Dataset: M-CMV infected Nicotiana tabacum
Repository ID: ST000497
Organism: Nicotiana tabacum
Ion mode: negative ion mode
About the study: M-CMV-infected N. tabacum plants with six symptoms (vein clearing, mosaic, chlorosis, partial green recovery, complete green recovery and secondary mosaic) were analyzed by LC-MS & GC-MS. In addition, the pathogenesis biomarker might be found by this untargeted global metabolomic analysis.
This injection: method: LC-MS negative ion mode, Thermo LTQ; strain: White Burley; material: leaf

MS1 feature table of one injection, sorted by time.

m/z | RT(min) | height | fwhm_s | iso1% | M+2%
291.2 | 3.65 | 7.1e2 | 3 | - | -
228.2 | 3.66 | 4.2e3 | 2 | - | -
431.4 | 3.66 | 4.1e3 | 3 | 34 | -
106.3 | 3.66 | 2.8e3 | 23 | - | -
577.1 | 3.66 | 1.7e3 | 4 | 36 | -
280.5 | 3.66 | 1.7e3 | 4 | - | -
128.1 | 3.66 | 1.3e3 | 28 | - | -
236.4 | 3.66 | 1.3e3 | 7 | - | -
371.4 | 3.66 | 1.2e3 | 3 | - | -
410.3 | 3.66 | 8.4e2 | 7 | - | -
896.7 | 3.66 | 8.3e2 | 5 | - | -
357.3 | 3.66 | 7.5e2 | 2 | - | -
341.3 | 3.67 | 2.7e3 | 2 | - | -
407.2 | 3.67 | 1.6e3 | 3 | - | -
601.1 | 3.67 | 1.4e3 | 3 | - | -
86.1 | 3.67 | 1.2e3 | 12 | - | -
315.1 | 3.67 | 1.2e3 | 8 | - | -
391.4 | 3.67 | 1.1e3 | 3 | 32 | -
665.1 | 3.67 | 1.1e3 | 3 | - | -
277.3 | 3.67 | 1.0e3 | 2 | - | -
443.5 | 3.67 | 8.6e2 | 2 | - | -
893.2 | 3.67 | 7.1e2 | 5 | - | -
698.4 | 3.67 | 6.5e3 | 3 | 29 | -
444.5 | 3.67 | 4.4e3 | 2 | 31 | -
859.0 | 3.67 | 3.2e3 | 2 | 38 | -
585.4 | 3.67 | 2.5e3 | 6 | - | -
856.9 | 3.67 | 2.3e3 | 2 | 48 | -
468.5 | 3.67 | 2.1e3 | 4 | 25 | -
896.3 | 3.67 | 1.4e3 | 4 | - | -
598.2 | 3.67 | 1.2e3 | 3 | - | -
502.1 | 3.67 | 9.2e2 | 5 | - | -
926.6 | 3.67 | 8.8e2 | 3 | 80 | -
866.3 | 3.67 | 7.0e2 | 3 | - | -
499.3 | 3.68 | 2.5e3 | 2 | - | -
744.6 | 3.68 | 9.9e2 | 3 | - | -
705.6 | 3.68 | 9.1e2 | 2 | 72 | -
688.2 | 3.69 | 1.5e3 | 2 | 61 | -
505.4 | 3.69 | 1.2e3 | 3 | - | -
220.4 | 3.69 | 9.1e2 | 4 | - | -
603.1 | 3.70 | 3.4e3 | 2 | 24 | -
